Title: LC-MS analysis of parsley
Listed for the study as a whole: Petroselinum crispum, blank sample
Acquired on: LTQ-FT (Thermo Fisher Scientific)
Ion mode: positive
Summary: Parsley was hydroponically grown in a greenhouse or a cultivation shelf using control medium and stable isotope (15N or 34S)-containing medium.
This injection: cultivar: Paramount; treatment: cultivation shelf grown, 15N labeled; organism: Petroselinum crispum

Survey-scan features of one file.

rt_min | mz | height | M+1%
9.51 | 241.9996 | 2.4e5 | -
9.55 | 267.0131 | 1.1e5 | -
9.84 | 241.9997 | 3.2e5 | -
9.88 | 537.9351 | 1.2e5 | -
9.98 | 241.9998 | 3.6e5 | -
9.98 | 267.0132 | 1.6e5 | 7
10.08 | 423.9547 | 2.8e5 | 36
10.11 | 265.0155 | 6.3e5 | 21
10.11 | 241.9997 | 3.6e5 | 4
10.95 | 380.7656 | 1.6e5 | -
10.95 | 296.8040 | 1.5e5 | -
10.98 | 464.7274 | 1.4e5 | -
10.98 | 548.6891 | 1.0e5 | -
10.98 | 532.7152 | 9.9e4 | -
11.06 | 358.8354 | 1.5e5 | 2
11.13 | 206.8862 | 1.7e5 | -
11.13 | 274.8738 | 1.4e5 | -
11.16 | 526.7586 | 2.9e5 | 3
11.16 | 442.7969 | 2.3e5 | 3
11.16 | 610.7204 | 2.1e5 | 4
11.16 | 510.7850 | 1.7e5 | 3
11.16 | 694.6826 | 1.7e5 | 10
11.16 | 358.8354 | 1.6e5 | 2
11.16 | 594.7468 | 1.2e5 | 3
11.16 | 678.7087 | 1.1e5 | 6
11.16 | 426.8233 | 1.1e5 | -
11.16 | 778.6444 | 1.0e5 | 12
11.20 | 290.8475 | 6.9e5 | 1
11.20 | 542.7323 | 6.1e5 | 4
11.20 | 458.7706 | 5.6e5 | 2
11.20 | 374.8090 | 5.0e5 | 2
11.20 | 626.6942 | 3.0e5 | 2
11.20 | 710.6562 | 1.9e5 | 6
11.27 | 191.1541 | 9.8e4 | 14
11.30 | 206.8862 | 1.5e5 | -
11.33 | 380.7750 | 3.0e5 | -
11.33 | 464.7367 | 2.7e5 | -
11.33 | 191.1540 | 2.5e5 | 5
11.33 | 342.8191 | 1.7e5 | -
11.33 | 716.6217 | 1.6e5 | -
11.33 | 632.6604 | 1.4e5 | 7
11.33 | 548.6985 | 1.2e5 | -
11.33 | 594.7043 | 1.2e5 | 4
11.33 | 466.7353 | 1.1e5 | -
11.33 | 229.1101 | 1.1e5 | 6
11.55 | 381.1051 | 1.1e5 | -
11.59 | 491.1497 | 2.1e5 | -
11.65 | 505.1650 | 1.9e5 | 16
11.65 | 395.1205 | 1.0e5 | 13
11.68 | 667.2164 | 2.7e5 | 24
11.79 | 149.0700 | 2.3e5 | 4
11.79 | 149.0706 | 1.5e5 | 6
11.83 | 297.1330 | 2.0e6 | 8
11.83 | 593.2581 | 2.6e5 | 39
11.83 | 296.1364 | 1.5e5 | 11
11.83 | 889.3830 | 1.5e5 | 20
11.83 | 592.7598 | 1.0e5 | -
12.05 | 653.2367 | 3.1e5 | 23
12.08 | 493.2010 | 2.2e5 | 17
12.14 | 505.1516 | 2.0e5 | 19
12.14 | 667.2036 | 1.2e5 | -
12.18 | 493.1880 | 4.5e5 | 16
12.18 | 491.1723 | 3.3e5 | 16
12.18 | 331.1358 | 2.0e5 | 8
12.31 | 365.1647 | 4.4e5 | 11
12.31 | 183.0862 | 4.1e5 | 4
12.34 | 653.2251 | 2.1e6 | 20
12.41 | 507.1919 | 3.0e5 | 12
12.41 | 687.2549 | 1.2e5 | 16
12.41 | 1157.3951 | 1.1e5 | 38
12.45 | 685.2386 | 1.3e6 | 23
12.45 | 667.2278 | 8.7e5 | 22
12.45 | 523.1993 | 6.7e5 | 17
12.45 | 649.2179 | 5.0e5 | 20
12.45 | 522.2027 | 3.5e5 | 2
12.45 | 183.0864 | 3.3e5 | 4
12.49 | 543.1311 | 1.5e6 | 17
12.49 | 325.1127 | 6.5e5 | 10
12.49 | 1047.2991 | 5.2e5 | 33
12.49 | 1027.3700 | 2.0e5 | 30
12.49 | 487.1660 | 1.7e5 | 15
12.49 | 505.1766 | 1.6e5 | 13
12.52 | 654.2418 | 2.1e5 | 13
12.52 | 441.1006 | 1.2e5 | 8
12.82 | 491.1864 | 4.5e5 | 15
12.82 | 432.2076 | 2.9e5 | 12
12.85 | 621.2261 | 4.2e5 | 18
12.85 | 703.2638 | 1.5e5 | -
12.85 | 783.2796 | 1.2e5 | 25
12.88 | 279.1101 | 8.1e5 | 5
12.91 | 685.2414 | 1.1e5 | -
12.94 | 287.0891 | 1.0e6 | 9
12.94 | 417.1734 | 5.0e5 | 10
12.94 | 667.2296 | 3.2e5 | 19
12.98 | 325.1127 | 4.2e6 | 12
12.98 | 649.2180 | 2.0e6 | 25
12.98 | 487.1655 | 1.2e6 | 17
12.98 | 505.1768 | 2.9e5 | 14
12.98 | 811.2720 | 2.3e5 | 24
13.01 | 360.1500 | 6.3e5 | 6
13.01 | 343.1235 | 5.1e5 | 9
13.01 | 427.1580 | 2.4e5 | 11
13.05 | 381.0792 | 1.8e6 | 11
13.05 | 361.1470 | 8.1e5 | 9
13.05 | 388.1812 | 6.7e5 | 10
13.05 | 459.1839 | 6.1e5 | 15
13.08 | 491.1744 | 3.5e5 | 11
13.08 | 343.1367 | 1.5e5 | 9
13.12 | 525.1223 | 2.3e5 | 15
13.12 | 505.1898 | 1.6e5 | 11
13.12 | 363.0691 | 1.6e5 | -
13.12 | 504.1933 | 1.1e5 | -
13.19 | 705.1855 | 1.9e5 | 17
13.22 | 723.1948 | 2.8e5 | -
13.29 | 543.1319 | 7.7e5 | 18
13.29 | 523.2002 | 3.3e5 | 17
13.29 | 522.2030 | 3.0e5 | -
13.64 | 263.0164 | 1.0e5 | 5
13.75 | 581.1503 | 1.6e5 | 15
13.82 | 257.0785 | 3.0e5 | 8
13.82 | 543.1314 | 2.4e5 | 14
13.86 | 659.1431 | 1.1e5 | 18
13.89 | 671.0947 | 3.9e5 | 15
13.89 | 607.2078 | 2.8e5 | 18
13.89 | 621.1868 | 2.0e5 | 16
13.89 | 329.1573 | 1.7e5 | 11
13.92 | 311.0819 | 1.1e6 | 6
13.92 | 265.0813 | 8.5e5 | 7
13.92 | 333.1309 | 6.1e5 | 11
13.92 | 619.1406 | 5.5e5 | 15
13.92 | 327.1414 | 5.0e5 | 9
13.92 | 383.1574 | 4.0e5 | 9
13.92 | 575.1560 | 3.9e5 | 15
13.92 | 739.2624 | 2.6e5 | 20
13.92 | 395.1575 | 2.5e5 | 11
13.92 | 310.0744 | 1.5e5 | -
13.92 | 457.1683 | 1.4e5 | 18
13.92 | 339.1416 | 1.1e5 | 14
13.92 | 343.1366 | 1.0e5 | 9
13.92 | 465.1734 | 1.0e5 | 18
13.95 | 503.2091 | 1.1e6 | 18
13.95 | 695.2082 | 2.6e5 | 18
13.95 | 461.1992 | 2.1e5 | 14
13.95 | 515.2098 | 2.0e5 | 13
13.98 | 323.0867 | 2.3e5 | 8
13.98 | 423.0899 | 1.1e5 | 13
14.27 | 585.1050 | 1.1e5 | 16
14.55 | 381.0785 | 2.6e5 | -
14.59 | 493.1702 | 2.1e5 | 14
14.71 | 361.1466 | 1.2e5 | 9
14.74 | 360.1494 | 1.6e5 | 8
14.78 | 647.0728 | 1.5e5 | 17
14.93 | 230.9900 | 1.2e5 | 5
14.97 | 438.9796 | 1.5e5 | 2
15.01 | 631.0054 | 1.2e5 | 16
17.35 | 261.0862 | 1.6e5 | 8
17.51 | 471.1826 | 1.6e5 | 15
18.17 | 523.2131 | 6.2e5 | 20
20.24 | 311.0815 | 5.9e5 | 8
20.24 | 343.0819 | 1.4e5 | 9
20.27 | 323.0864 | 1.2e5 | 11
20.30 | 193.0342 | 1.2e5 | 4
20.37 | 333.1304 | 1.7e5 | 12
20.84 | 310.0739 | 1.3e5 | 1
21.18 | 515.1721 | 5.2e5 | 17
21.22 | 402.1601 | 1.1e5 | 10
21.30 | 261.0863 | 1.9e5 | 8
21.34 | 339.1409 | 4.4e5 | 10
21.34 | 471.1827 | 2.4e5 | 15
22.87 | 358.1701 | 1.8e5 | 10
22.87 | 386.2013 | 1.1e5 | 14
23.40 | 473.2344 | 2.5e5 | 17
23.80 | 553.2238 | 1.5e5 | 19
24.02 | 523.2132 | 1.7e5 | 18
24.50 | 473.2344 | 2.5e5 | 17
24.81 | 485.0936 | 7.0e5 | 16
24.81 | 359.1679 | 1.0e5 | -
24.86 | 825.2339 | 1.2e5 | 19
24.94 | 358.1710 | 1.1e6 | 12
24.94 | 698.3081 | 1.1e6 | 59
24.94 | 386.2023 | 6.5e5 | 12
24.94 | 265.0922 | 3.3e5 | 7
24.94 | 359.1685 | 3.0e5 | 11
24.94 | 473.1874 | 2.8e5 | 16
24.94 | 878.3118 | 2.2e5 | 65
24.94 | 379.1005 | 2.1e5 | 9
24.94 | 708.2424 | 1.9e5 | 55
24.94 | 719.2389 | 1.9e5 | 23
24.94 | 703.2647 | 1.8e5 | 21
24.94 | 605.2307 | 1.6e5 | 17
24.94 | 490.2142 | 1.5e5 | 21
24.94 | 734.1944 | 1.4e5 | 22
24.94 | 538.1735 | 1.3e5 | 41
24.94 | 295.1028 | 1.2e5 | 6
25.10 | 543.1123 | 5.6e5 | 19
25.10 | 542.1155 | 1.1e5 | 4
25.32 | 383.2575 | 5.3e5 | 17
25.58 | 423.1074 | 2.8e5 | 13
25.91 | 485.0927 | 1.2e6 | 16
25.91 | 484.0963 | 1.4e5 | 8
